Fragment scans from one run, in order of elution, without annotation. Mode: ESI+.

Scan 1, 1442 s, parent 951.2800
949.6814	10
935.5222	20
933.6889	100
915.8659	22
912.5170	24
893.9496	46
893.0221	27
891.5566	80
888.7067	23
869.6765	49
866.6951	29
865.7945	12
862.4076	19
853.8303	10
838.8619	20
838.0543	15
836.6133	18
659.4626	59
645.7125	17
629.8378	10
548.6019	17
531.6142	12
517.6930	11
505.4468	18
478.4359	28
428.9972	14
427.2513	17
205.2103	16

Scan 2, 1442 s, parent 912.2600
897.1863	26
896.1958	47
431.0867	31
362.0253	30
361.0251	49
360.0315	25
359.0635	43
358.0688	62
357.0675	100
356.0705	40
345.0120	41
344.0156	58
343.0147	70
342.0200	29
301.0609	29
287.0072	30
283.0476	46
281.0497	36
227.0372	31
223.0811	61
222.0834	34
221.0833	67
151.0414	45
149.0449	67

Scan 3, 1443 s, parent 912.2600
895.2151	9
894.5579	7
507.1573	8
435.1044	16
434.0923	35
433.0928	100
432.0968	94
431.0945	100
430.1191	43
429.0770	22
361.0620	8
360.0771	11
359.0721	34
358.1085	33
357.0859	63
356.0922	27
355.0598	21
346.0571	7
345.0425	18
344.0202	22
343.0384	33
342.0419	13
341.0638	10
285.1432	7
283.0804	12
282.2030	9
281.0281	7
269.0338	11

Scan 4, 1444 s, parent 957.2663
632.6324	7
616.6371	6
282.2787	11
265.2714	9
264.2682	100
252.2681	13

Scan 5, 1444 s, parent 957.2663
939.7341	4
938.7864	7
896.7522	5
795.7327	6
794.7294	8
633.6791	30
632.5913	93
617.6251	7
616.6733	20
615.5597	32
614.5482	100
602.6605	7
265.2073	8
264.2290	73

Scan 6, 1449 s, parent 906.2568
475.0024	5
429.0882	34
418.9934	5
415.0354	16
400.9837	19
359.0278	54
355.0693	100
344.9756	7
341.0170	83
326.9622	5
299.0610	34
295.1035	5
285.0092	28
281.0507	56
266.9988	14
239.0945	19
225.0423	37
221.0840	75
207.0316	12
184.0727	22
167.0549	5
149.0446	41
147.0654	14

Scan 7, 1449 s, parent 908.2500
431.0861	19
429.0858	25
417.0325	17
415.0362	18
361.0258	25
360.0277	29
359.0277	58
357.0671	54
356.0706	35
355.0694	100
343.0159	35
342.0182	35
341.0172	92
300.0616	15
299.0614	38
285.0094	31
283.0483	22
282.0504	18
281.0510	58
266.9976	14
239.0950	29
225.0424	53
223.0797	17
222.0850	24
221.0841	95
207.0320	14
149.0446	72
147.0656	22

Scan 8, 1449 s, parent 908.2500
891.0524	8
505.1016	5
504.0634	5
431.0488	93
430.0698	57
429.0857	100
359.1003	7
357.0665	41
356.0653	31
355.0493	54
343.0096	20
342.0054	12
341.0220	29
327.0917	5
299.0770	4
282.1002	5
281.1328	9
269.0388	8
267.0871	10
221.0981	5

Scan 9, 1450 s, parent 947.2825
930.5912	34
929.7774	100
928.8409	61
911.6105	37
910.9333	36
906.8478	19
890.9410	32
889.8529	39
887.7739	38
886.8377	51
884.6783	19
873.2969	17
864.7670	56
858.6855	53
814.8896	37
814.2562	43
807.8203	26
798.9927	18
796.7586	27
709.3582	20
673.5548	21
645.3917	32
610.4309	20
599.7501	30
548.6071	31
529.6855	19
377.2522	41
349.1175	19

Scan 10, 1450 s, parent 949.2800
932.9605	16
931.7399	42
930.7764	33
913.7487	26
910.8745	7
895.7774	14
888.5605	6
885.5287	5
864.6364	9
863.8206	100
837.8356	24
830.5434	8
810.7836	9
786.7188	20
775.6954	19
766.5997	5
740.5507	13
710.4796	8
668.5489	11
559.4091	8
508.3848	4
481.1950	7
341.0260	5
306.1658	6
277.2875	10

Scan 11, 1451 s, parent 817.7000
799.6244	25
185.9657	9
184.9606	28
183.9716	100

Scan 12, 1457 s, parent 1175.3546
1143.7521	5
1135.3984	4
1075.8834	6
984.7844	5
866.2639	6
751.5234	5
657.2529	4
574.7169	4
514.3937	4
467.1102	5
268.1177	4
239.0761	11
238.0793	27
237.0791	100
223.0639	8
184.9241	4
163.0598	7

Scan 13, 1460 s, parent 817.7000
799.6340	26
186.1001	8
185.0385	27
184.0412	100

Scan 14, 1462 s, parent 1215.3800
1213.8143	30
1197.5400	28
1196.8346	49
1179.8824	27
1169.4688	6
1166.7086	45
1165.7467	43
1163.8181	11
1154.7273	100
1055.2928	44
1029.3888	7
949.8836	9
909.8649	16
892.5338	48
882.8424	81
838.7225	34
778.7012	11
774.7880	10
637.5295	14
619.3411	6
537.4236	9

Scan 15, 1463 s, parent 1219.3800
1202.0337	33
1183.9044	11
1174.9449	7
1170.3805	9
1159.0974	59
1147.8036	9
1132.1720	100
1130.9203	26
1045.6350	5
926.9385	9
893.5542	5
885.7789	6
383.1082	11

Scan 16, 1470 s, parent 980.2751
475.0028	8
429.0884	22
418.9953	5
415.0366	43
400.9842	20
359.0282	62
355.0696	79
344.9763	16
341.0173	92
326.9655	11
299.0613	67
295.1024	5
285.0094	28
281.0509	100
266.9987	16
239.0948	23
225.0427	51
221.0842	84
209.0116	4
207.0321	19
167.0553	9
149.0447	66
147.0654	20

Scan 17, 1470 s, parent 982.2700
429.0862	14
417.0333	18
416.0369	21
415.0366	31
361.0255	24
360.0286	21
359.0281	55
357.0672	33
356.0700	23
355.0690	68
343.0154	34
342.0175	30
341.0171	75
301.0584	20
300.0622	21
299.0610	64
285.0090	26
283.0485	22
282.0511	30
281.0508	92
239.0945	27
225.0424	61
223.0797	14
222.0844	20
221.0840	96
207.0318	22
149.0446	100
147.0654	28

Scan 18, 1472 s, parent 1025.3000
1008.3007	31
1007.4572	100
996.7972	17
995.7564	13
981.6960	17
980.0045	22
976.7501	5
940.7475	36
934.8321	6
929.4848	4
912.5541	8
911.8039	37
899.3466	7
894.8207	4
873.9218	15
839.8304	10
784.4675	7
765.2526	14
653.7488	20
633.4579	4
631.4890	9
609.5692	29
491.4152	25
465.4516	18
431.1030	4
364.0931	8
362.1974	6
330.2327	19

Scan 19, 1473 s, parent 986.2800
986.2654	100
969.2286	5
509.0734	7
508.1196	10
507.1024	22
506.1255	21
505.0800	19
504.1099	7
434.0780	9
433.0663	23
432.0903	26
431.0941	31
430.1036	16
429.0923	8
359.0848	10
358.0581	9
357.0699	14
356.0781	9
355.0594	8
344.0061	6
343.0054	11
301.0998	4
285.0580	9
284.0444	12
283.0515	23
282.0688	13
281.0316	13
267.0430	5

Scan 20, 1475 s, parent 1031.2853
1014.6439	27
1013.8302	73
1012.8929	100
999.6414	22
995.7835	28
993.4496	16
984.8853	33
973.7682	27
972.8412	25
972.1708	81
941.7343	22
936.8193	45
913.8311	18
898.9484	18
871.7595	16
851.6400	16
839.7187	16
801.8395	31
800.1174	18
784.5271	25
750.8666	25
742.7757	19
724.7275	22
704.6472	25
697.4918	36
632.3040	25
428.2878	18
402.3656	17

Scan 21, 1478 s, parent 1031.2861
1015.8434	64
1014.8425	33
1000.5002	33
999.5743	100
996.6677	21
991.6896	24
983.7687	50
981.9852	22
973.0139	32
969.8983	36
946.0258	17
898.8509	19
896.8112	17
866.9119	17
865.5893	18
859.8937	27
839.7745	36
771.7015	36
724.6265	18
723.6033	49
685.7120	20
684.5087	25
671.6721	27
670.6911	33
667.6178	20
444.3666	23
385.2586	17
371.2780	24

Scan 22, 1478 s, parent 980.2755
475.0014	10
429.0881	21
418.9939	6
415.0361	42
400.9836	16
359.0279	59
355.0693	78
344.9761	14
341.0170	89
326.9659	13
324.9866	4
299.0613	63
285.0092	26
281.0506	100
266.9983	17
239.0946	24
225.0423	52
221.0841	80
207.0311	16
167.0542	7
149.0446	66
147.0654	19

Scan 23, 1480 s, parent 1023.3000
1005.7375	67
1004.4891	22
987.8622	30
977.8629	32
962.9721	10
938.8068	100
924.0948	82
904.9302	31
903.8729	28
878.9969	41
867.8876	30
852.5355	40
851.7250	50
802.4970	13
769.6355	9
739.6907	37
738.7950	10
688.8378	46
603.7408	29
545.5826	30

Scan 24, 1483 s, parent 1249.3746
239.0761	10
238.0786	21
237.0789	100
223.0626	13
207.0682	6

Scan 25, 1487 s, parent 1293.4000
1263.9758	29
1261.6290	53
1260.9027	11
1251.0975	59
1243.1654	29
1234.8118	11
1193.1648	26
1124.0654	29
1110.8104	9
1107.1301	13
1071.9664	24
1041.7920	31
1025.7650	12
902.5753	11
795.9821	17
700.7355	10
574.7115	9
427.5251	100

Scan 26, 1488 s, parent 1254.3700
1205.1373	100
1203.9301	12

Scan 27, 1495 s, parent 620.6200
602.6210	17
601.6107	7
354.3725	10
284.2859	5
283.2821	25
282.2789	24
269.2665	7
268.2633	7
266.2839	20
265.2717	100
264.2685	95
253.2718	12
252.2710	9
251.2563	29
250.2528	29

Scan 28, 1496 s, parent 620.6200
620.6292	6
602.6053	100
601.6058	95
590.6354	13
589.6337	15
355.3873	5
354.3933	5
283.3166	7
282.2997	6
266.2704	20
265.2659	50
264.2961	45
252.2845	5
251.2804	15
250.2593	15

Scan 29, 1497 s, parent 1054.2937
429.0872	12
416.0364	17
415.0364	32
401.9850	12
400.9838	19
360.0285	24
359.0282	46
356.0696	53
355.0695	97
344.9760	16
342.0176	30
341.0172	62
326.9656	13
300.0616	23
299.0613	64
286.0098	11
285.0093	36
282.0510	36
281.0509	90
266.9985	24
239.0948	27
226.0428	11
225.0425	60
222.0849	20
221.0841	100
207.0319	19
149.0446	78
147.0652	21

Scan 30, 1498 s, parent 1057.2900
417.0343	21
416.0365	21
415.0366	23
361.0255	22
360.0291	25
359.0281	38
357.0671	48
356.0703	58
355.0695	78
343.0154	29
342.0176	40
341.0172	55
301.0587	23
300.0618	31
299.0612	58
285.0092	39
283.0482	34
282.0512	49
281.0508	90
266.9984	22
239.0949	31
225.0427	61
223.0802	22
222.0848	37
221.0841	100
207.0321	20
149.0446	89
147.0655	28

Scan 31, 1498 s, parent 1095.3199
1079.0242	53
1077.9434	100
1076.8251	46
1075.9371	27
1065.4523	21
1047.3607	15
1038.0468	32
1036.9733	17
1035.8184	48
1030.7271	14
1013.0076	12
1011.3005	12
1007.6376	31
996.3540	19
976.0210	17
973.6438	22
965.5963	15
945.8837	11
935.0176	15
923.8585	17
909.9767	17
902.6820	18
829.1255	13
785.6639	16
756.6453	17
739.8865	20
736.4901	19
264.1657	18

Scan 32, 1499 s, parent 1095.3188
1078.0413	30
1076.7426	82
1065.4796	29
1058.0428	48
1049.9266	71
1048.7045	59
1036.7594	100
1035.8079	64
1033.9636	46
1020.7516	57
1018.7131	32
1017.6359	21
1009.7977	24
1007.0028	45
984.9188	51
974.6292	38
953.6472	26
946.3274	37
908.1832	37
882.0016	19
878.7419	38
825.8200	29
787.6956	57
767.8514	15
750.4681	60
737.6193	46
733.6165	70
465.3026	55

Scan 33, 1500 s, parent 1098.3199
1081.6674	9
1080.5527	18
1079.7979	43
1063.1309	13
1038.0046	10
1036.8035	24
1034.2742	52
1013.6883	9
1008.1363	13
995.8917	27
961.8604	67
920.7474	21
879.8612	100
860.7852	24
825.9056	19
819.7203	40
800.3340	54
764.0929	27
735.6107	39
687.8129	38
629.5913	25
524.3748	39
456.7584	8
420.2175	8

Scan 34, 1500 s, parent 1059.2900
361.0258	37
360.0295	25
359.0314	24
358.0674	38
357.0669	63
356.0700	50
355.0690	51
344.0153	22
343.0150	53
342.0171	47
341.0176	33
301.0583	40
300.0616	30
299.0621	51
285.0085	31
283.0479	57
282.0514	57
281.0506	73
239.0949	37
227.0390	29
226.0432	28
225.0428	56
223.0803	45
222.0844	42
221.0842	100
151.0415	24
149.0447	90
147.0654	28

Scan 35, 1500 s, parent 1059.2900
1042.0511	13
507.0207	18
506.0398	34
504.9930	36
504.0390	19
503.0453	12
433.0322	21
432.0443	27
431.0075	41
430.0614	22
429.0502	22
359.0302	28
358.0078	73
357.0314	100
356.0236	79
355.0270	79
343.9941	13
342.9816	16
341.9415	15
341.0504	13
299.0243	12
285.0021	11
283.9910	20
283.0602	45
281.9776	29
280.9947	37
268.9670	17
266.9584	15

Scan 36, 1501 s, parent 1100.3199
1082.7771	100
1071.4486	21
1067.3285	32
1065.0614	17
1064.4360	42
1058.6360	39
1051.1295	96
1041.8828	26
1040.6838	48
1036.9697	24
1025.9517	16
1023.0367	20
1014.5740	91
1010.5208	21
992.0237	57
979.7251	16
970.0311	17
925.7930	21
897.9415	18
829.2603	36
814.3304	57
812.7172	17
793.8235	48
708.5960	16
683.7800	25
531.2810	30
473.4976	46
431.8380	24

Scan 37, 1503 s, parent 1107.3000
1098.4161	18
1090.9521	15
1089.8950	50
1088.9847	35
1076.7058	23
1075.7827	20
1074.7980	100
1063.8154	16
1063.0402	19
1062.1202	14
1050.0769	19
1047.9432	30
1045.9773	18
1022.6459	15
1021.7297	11
1017.9128	19
1007.7802	10
978.0424	11
975.8846	27
951.6397	12
944.6924	10
896.0341	9
887.4516	9
884.6902	9
865.7747	11
837.6448	13
738.5487	14
493.1891	15

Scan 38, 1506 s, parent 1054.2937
429.0851	12
416.0366	21
415.0354	32
401.9861	11
400.9852	24
360.0284	21
359.0277	51
356.0698	50
355.0692	87
345.9796	9
344.9745	11
342.0176	24
341.0170	65
326.9672	16
300.0616	14
299.0615	64
286.0085	9
285.0092	39
282.0513	20
281.0504	100
266.9985	26
239.0944	30
225.0425	60
222.0845	22
221.0837	97
207.0319	16
149.0445	71
147.0654	27

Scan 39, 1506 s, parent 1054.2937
475.0050	8
429.0879	16
418.9923	6
415.0359	34
400.9838	22
359.0281	42
355.0693	100
344.9758	13
341.0174	68
326.9641	11
324.9888	5
299.0611	64
295.1032	5
285.0096	33
281.0508	89
266.9987	22
239.0949	25
225.0426	44
221.0841	74
209.0110	8
207.0320	19
167.0552	6
149.0446	62
147.0655	23

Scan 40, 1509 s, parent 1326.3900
1071.0101	5
936.9206	5
927.5082	5
624.9380	4
622.6599	5
423.4388	5
239.0759	21
238.0786	32
237.0791	100
224.0640	6
223.0616	8
199.9556	5
194.9689	5
116.0111	5
110.9424	4
109.9070	4

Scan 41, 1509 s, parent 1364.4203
1347.7496	100
1347.0280	52
1317.8955	18
1304.8403	53
1301.7263	31
1278.2137	5
1244.2142	26
1238.3827	8
1222.9468	18
1111.9044	56
1108.2737	16
1101.7247	5
1035.8876	13
935.9799	15
849.9742	44
739.5974	14
679.5525	33
613.5189	44

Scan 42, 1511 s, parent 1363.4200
1354.9535	29
1346.3773	28
1345.4476	100
1344.5223	99
1323.9530	35
1320.8719	29
1315.8687	45
1305.7197	36
1303.0192	71
1300.2679	34
1285.9984	45
1278.8528	34
1276.2345	36
1275.1885	44
1245.5294	27
1229.4794	27
1191.7931	38
1106.1881	38
1090.8420	35
1029.9669	29
906.7788	47
889.3993	52
864.4264	39
855.1683	30
793.6224	50
752.4240	29
639.5521	37
295.2229	57

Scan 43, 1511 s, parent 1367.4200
1350.6216	31
1349.9926	94
1348.8943	37
1331.5839	17
1323.3788	24
1319.1904	100
1318.2712	17
1317.3721	38
1315.0293	28
1313.8925	37
1308.8153	29
1306.9055	19
1291.2960	39
1288.7235	20
1283.0359	48
1281.9056	31
1253.7931	21
1190.2087	29
1179.1697	34
1163.0858	21
1085.7290	20
1050.9297	49
1047.2532	26
1041.4989	45
1032.7286	52
1026.0660	23
980.4894	43
445.1996	22

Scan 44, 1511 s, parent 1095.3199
1079.8036	16
1078.9066	98
1077.9835	100
1077.0675	20
1075.9635	22
1060.7268	13
1059.6899	16
1036.9071	11
1035.9609	25
1034.7114	19
1023.4789	11
1021.8859	19
1011.5678	13
991.6631	12
982.9009	14
977.4875	15
965.0727	12
950.8584	9
938.8181	10
937.9316	19
909.9332	10
907.8960	12
882.8932	13
866.6432	14
829.3711	9
746.0257	10
428.2768	18
393.1171	12

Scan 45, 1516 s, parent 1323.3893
1276.2073	100
1275.4498	27
1274.2335	5
1262.2128	4
1054.3622	4
1053.6151	6
674.5845	16
673.6071	10

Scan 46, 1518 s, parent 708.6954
691.5928	38
690.6890	32
673.5610	24
672.4885	12
663.4852	5
662.5176	6
652.6221	9
650.5630	94
632.6255	100
581.4763	4
549.5295	6
490.9161	5
462.3956	4
411.4214	5
409.4296	5

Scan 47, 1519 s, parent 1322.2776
1274.0773	43
673.5748	100
672.5790	93

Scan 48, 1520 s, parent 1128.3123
430.0903	10
429.0882	17
416.0367	13
415.0367	24
401.9849	13
400.9843	22
360.0291	22
359.0285	53
356.0702	39
355.0697	85
344.9763	15
342.0180	33
341.0176	76
326.9655	12
300.0622	17
299.0616	59
286.0100	12
285.0096	42
282.0516	24
281.0511	86
266.9989	26
239.0948	30
225.0428	63
222.0850	21
221.0843	100
207.0322	24
149.0448	74
147.0656	23

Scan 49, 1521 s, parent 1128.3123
475.0033	6
460.9510	5
429.0879	17
418.9954	6
415.0365	32
400.9838	26
359.0281	62
355.0695	100
344.9756	19
341.0175	88
326.9655	12
324.9858	8
299.0615	61
285.0095	44
283.0290	5
281.0508	93
266.9989	27
239.0948	29
225.0426	63
221.0842	97
209.0116	7
207.0322	23
167.0554	9
149.0447	69
147.0653	22

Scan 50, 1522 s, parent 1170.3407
1154.0001	100
1152.9906	85
1141.1223	10
1133.6449	8
1129.5712	8
1125.1075	9
1111.9884	14
1111.2338	17
1098.1036	8
1085.7201	10
1083.0955	18
1082.0957	11
1046.8585	8
1011.6190	9
992.9683	9
990.2603	9
964.8428	9
928.0724	8
919.4208	20
885.6467	13
883.0261	14
837.8395	18
836.5245	16
823.6311	8
729.8134	10
667.2119	11
355.0836	12
341.2943	8

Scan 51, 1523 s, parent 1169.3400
1152.8373	98
1152.0065	52
1151.2864	100
1125.9258	15
1110.2139	67
1108.8396	43
1108.0262	20
1107.0918	32
1093.3787	28
1084.0615	19
967.9244	29
910.8321	57
817.4984	10
795.6738	8
765.7008	28
341.4188	22

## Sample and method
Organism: Homo sapiens
Mass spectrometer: LTQ Velos ETD
This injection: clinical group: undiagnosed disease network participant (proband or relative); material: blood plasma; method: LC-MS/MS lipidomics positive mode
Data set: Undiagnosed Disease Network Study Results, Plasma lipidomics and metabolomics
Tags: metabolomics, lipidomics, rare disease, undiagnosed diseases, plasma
